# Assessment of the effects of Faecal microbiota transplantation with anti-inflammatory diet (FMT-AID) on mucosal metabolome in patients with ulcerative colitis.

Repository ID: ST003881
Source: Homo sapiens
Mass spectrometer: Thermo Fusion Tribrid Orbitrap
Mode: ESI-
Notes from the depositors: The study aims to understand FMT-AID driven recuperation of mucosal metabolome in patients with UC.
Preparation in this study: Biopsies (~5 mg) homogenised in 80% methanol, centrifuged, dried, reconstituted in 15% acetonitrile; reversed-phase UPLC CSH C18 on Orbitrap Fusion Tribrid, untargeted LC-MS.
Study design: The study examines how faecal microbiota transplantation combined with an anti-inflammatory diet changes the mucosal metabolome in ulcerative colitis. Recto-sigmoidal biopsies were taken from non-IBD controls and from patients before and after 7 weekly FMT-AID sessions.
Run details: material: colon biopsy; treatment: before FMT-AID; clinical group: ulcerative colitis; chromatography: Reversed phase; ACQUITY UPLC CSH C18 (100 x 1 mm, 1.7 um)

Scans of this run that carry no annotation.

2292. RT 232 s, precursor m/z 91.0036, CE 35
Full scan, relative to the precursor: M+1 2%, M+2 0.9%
52.495 94
55.422 87
56.614 78
57.777 100
58.843 81
64.830 83
70.599 90
70.983 83
81.187 88
86.448 87

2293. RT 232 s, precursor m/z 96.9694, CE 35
78.958 93
79.957 100

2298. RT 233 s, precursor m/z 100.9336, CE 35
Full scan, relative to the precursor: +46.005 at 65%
50.447 97
50.867 91
50.882 87
54.484 87
60.996 100
61.605 85
63.019 92
76.027 79
93.406 84

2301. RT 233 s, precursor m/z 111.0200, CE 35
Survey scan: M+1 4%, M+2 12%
70.231 12
72.609 12
78.958 56
97.163 11
111.019 100

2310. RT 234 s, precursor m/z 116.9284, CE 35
99.925 100
116.928 96

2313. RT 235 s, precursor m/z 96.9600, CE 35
78.958 34
79.957 36
96.959 100

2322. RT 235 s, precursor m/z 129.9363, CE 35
61.988 100
66.900 24
88.040 85
127.064 22

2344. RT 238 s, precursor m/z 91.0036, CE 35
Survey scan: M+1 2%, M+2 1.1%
63.903 100
71.024 86
82.126 79
87.823 100

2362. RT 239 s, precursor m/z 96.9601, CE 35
78.958 35
79.957 39
96.959 100

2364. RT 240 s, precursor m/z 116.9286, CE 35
99.925 92
116.928 100

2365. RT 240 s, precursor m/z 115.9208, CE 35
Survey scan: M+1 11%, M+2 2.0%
98.024 6
99.925 97
115.920 100

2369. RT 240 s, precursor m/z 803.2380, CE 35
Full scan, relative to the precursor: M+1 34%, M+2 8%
135.030 26
267.072 100

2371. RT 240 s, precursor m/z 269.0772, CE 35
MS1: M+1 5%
92.025 5
135.030 100
136.027 8
136.034 30
137.035 15
269.077 65

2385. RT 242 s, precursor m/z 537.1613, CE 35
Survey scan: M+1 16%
100.933 5
135.030 80
136.027 5
136.034 25
267.072 100
268.076 79
269.077 83

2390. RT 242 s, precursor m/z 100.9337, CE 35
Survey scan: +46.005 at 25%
50.887 96
53.049 88
53.099 87
54.256 85
61.541 100
65.530 85
67.819 83
79.448 81
82.360 96
92.822 82
92.971 81
96.412 87

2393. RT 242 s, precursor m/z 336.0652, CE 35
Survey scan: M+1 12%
135.030 78
136.028 17
136.034 60
243.879 14
261.889 14
267.072 10
268.076 100

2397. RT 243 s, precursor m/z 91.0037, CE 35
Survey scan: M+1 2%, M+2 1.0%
52.931 100
52.933 83

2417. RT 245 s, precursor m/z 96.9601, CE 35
78.958 35
79.957 35
96.959 100

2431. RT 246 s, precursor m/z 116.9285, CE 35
99.925 96
116.928 100

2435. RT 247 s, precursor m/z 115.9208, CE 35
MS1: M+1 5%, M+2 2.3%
99.925 96
115.920 100

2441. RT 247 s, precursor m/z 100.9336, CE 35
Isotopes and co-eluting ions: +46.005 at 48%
58.397 94
60.911 100
67.952 96

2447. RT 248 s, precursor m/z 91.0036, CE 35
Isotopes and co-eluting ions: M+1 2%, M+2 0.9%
54.778 89
59.792 85
76.539 100
79.489 92
80.198 86
84.950 97

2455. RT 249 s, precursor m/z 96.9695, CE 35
78.958 94
79.957 100

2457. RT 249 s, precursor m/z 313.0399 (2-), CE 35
78.958 48
96.969 17
110.035 100
114.055 6
135.030 75
173.464 8
174.979 5
192.990 10
211.000 23
257.516 11
267.072 97
269.002 4
313.037 7
322.043 7
404.996 6
516.040 6

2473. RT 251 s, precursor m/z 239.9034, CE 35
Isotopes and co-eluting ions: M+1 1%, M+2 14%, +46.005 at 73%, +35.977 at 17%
110.024 100
151.922 22
167.918 16
233.814 9

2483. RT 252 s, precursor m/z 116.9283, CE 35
99.925 94
116.928 100

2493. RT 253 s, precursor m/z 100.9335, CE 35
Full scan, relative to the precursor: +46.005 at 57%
50.884 97
56.907 79
65.115 88
85.302 100
85.904 97
86.594 84
93.626 88

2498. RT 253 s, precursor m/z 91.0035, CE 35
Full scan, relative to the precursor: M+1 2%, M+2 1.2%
52.894 84
58.452 94
61.380 100
84.398 84
86.096 98

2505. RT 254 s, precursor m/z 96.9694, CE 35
78.958 100
79.957 77

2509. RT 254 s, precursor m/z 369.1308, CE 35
78.958 100
96.969 26
135.030 39
138.979 6
158.060 9
169.076 25
170.060 11
181.076 4
192.990 7
199.087 21
211.000 13
267.072 9

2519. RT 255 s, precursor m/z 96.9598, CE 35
78.958 46
79.957 35
96.959 100

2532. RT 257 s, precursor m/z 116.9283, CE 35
73.029 5
99.925 100
116.928 96

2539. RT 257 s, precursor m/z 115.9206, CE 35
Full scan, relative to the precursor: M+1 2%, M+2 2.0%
72.045 8
98.024 9
99.925 100
106.116 8
115.920 82

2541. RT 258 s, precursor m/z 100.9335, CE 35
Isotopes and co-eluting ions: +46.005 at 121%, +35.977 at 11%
50.479 100
53.513 83
59.237 85
63.388 94
66.953 91
96.155 89

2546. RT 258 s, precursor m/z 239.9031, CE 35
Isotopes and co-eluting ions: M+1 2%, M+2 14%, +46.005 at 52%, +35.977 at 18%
92.013 13
110.024 100
110.028 23
151.922 29
167.917 20
183.911 16
221.841 14

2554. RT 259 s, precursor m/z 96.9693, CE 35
78.958 100
79.957 81

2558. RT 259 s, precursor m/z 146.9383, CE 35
54.990 21
61.988 100
102.931 34
143.036 23

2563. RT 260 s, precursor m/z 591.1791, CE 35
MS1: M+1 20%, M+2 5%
92.025 4
135.030 100
156.046 4
168.094 4
205.027 5
591.177 40

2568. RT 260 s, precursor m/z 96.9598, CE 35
78.958 51
79.957 33
96.959 100

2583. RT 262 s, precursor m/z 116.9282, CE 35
73.029 5
99.925 100
116.928 86

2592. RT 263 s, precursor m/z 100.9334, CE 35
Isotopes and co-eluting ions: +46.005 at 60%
55.062 100
66.942 96
92.075 95
96.931 94

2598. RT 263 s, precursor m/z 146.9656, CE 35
61.988 100
67.888 21
103.040 23
128.081 24

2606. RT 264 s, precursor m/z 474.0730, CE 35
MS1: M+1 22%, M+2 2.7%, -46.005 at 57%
82.946 4
101.940 6
126.935 12
145.930 6
175.008 7
216.982 4
218.998 42
221.013 20
237.008 11
265.003 100
382.060 6

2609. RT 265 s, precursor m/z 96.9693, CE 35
78.958 100
79.957 80

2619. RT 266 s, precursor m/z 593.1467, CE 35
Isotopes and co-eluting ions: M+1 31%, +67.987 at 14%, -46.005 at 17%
82.946 4
126.935 9
218.998 24
221.013 9
237.008 7
265.003 45
382.060 6
384.076 100

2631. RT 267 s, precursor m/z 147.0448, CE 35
61.988 100
68.594 14
76.762 14
78.145 12
85.804 14
97.305 13
102.931 16
103.741 13

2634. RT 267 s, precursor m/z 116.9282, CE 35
73.029 5
99.925 100
116.928 96

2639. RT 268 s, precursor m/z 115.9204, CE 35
52.127 5
67.974 6
76.181 5
99.925 100
115.920 83

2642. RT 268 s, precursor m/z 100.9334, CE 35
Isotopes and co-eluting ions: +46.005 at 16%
52.797 96
53.641 84
53.991 100
54.758 97
55.264 89
67.644 100
89.074 82
91.982 98

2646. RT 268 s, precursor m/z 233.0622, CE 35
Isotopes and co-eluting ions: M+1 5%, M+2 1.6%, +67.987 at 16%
58.961 8
78.958 9
96.959 33
96.969 25
148.048 57
164.071 16
164.956 10
165.074 100

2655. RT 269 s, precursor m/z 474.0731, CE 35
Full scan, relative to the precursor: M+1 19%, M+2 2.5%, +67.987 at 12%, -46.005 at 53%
82.946 4
101.940 4
126.935 11
145.930 6
175.008 8
218.998 37
221.013 18
237.008 9
265.003 100
382.061 5

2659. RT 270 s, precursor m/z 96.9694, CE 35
78.958 100
79.957 93

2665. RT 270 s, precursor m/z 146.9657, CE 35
61.988 100
69.909 15
79.931 15
102.931 23
124.076 15

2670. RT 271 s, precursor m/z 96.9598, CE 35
78.958 43
79.957 36
96.959 100

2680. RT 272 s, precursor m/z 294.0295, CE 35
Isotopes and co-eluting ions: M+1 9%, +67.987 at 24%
96.028 19
113.064 22
124.007 100
127.966 61
142.076 19
147.044 43
164.071 59
173.971 65
186.080 19
294.028 100

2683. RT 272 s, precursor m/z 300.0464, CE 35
52.077 5
96.969 9
99.008 59
105.854 7
116.907 10
147.044 25
161.904 7
162.912 14
164.071 100
178.056 6
187.941 14
232.058 31
253.966 20

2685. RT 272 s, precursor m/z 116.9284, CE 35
99.925 100
116.928 89

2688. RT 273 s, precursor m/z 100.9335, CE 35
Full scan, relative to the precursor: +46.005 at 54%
52.729 80
64.602 78
69.602 92
82.782 86
88.629 80
94.260 100

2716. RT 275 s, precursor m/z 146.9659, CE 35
59.988 16
61.988 100
86.114 15
102.931 30
126.007 16
133.903 15

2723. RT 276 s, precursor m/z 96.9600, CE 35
78.958 38
79.957 36
96.959 100

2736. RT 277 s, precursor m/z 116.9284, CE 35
73.029 4
99.925 100
116.928 89

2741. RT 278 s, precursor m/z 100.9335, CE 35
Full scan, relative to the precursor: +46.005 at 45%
51.756 87
56.712 100
62.635 75
67.268 85
70.919 81
74.054 91

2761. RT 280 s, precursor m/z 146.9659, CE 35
56.923 14
61.988 100
63.018 13
101.891 14
102.931 33
102.937 18
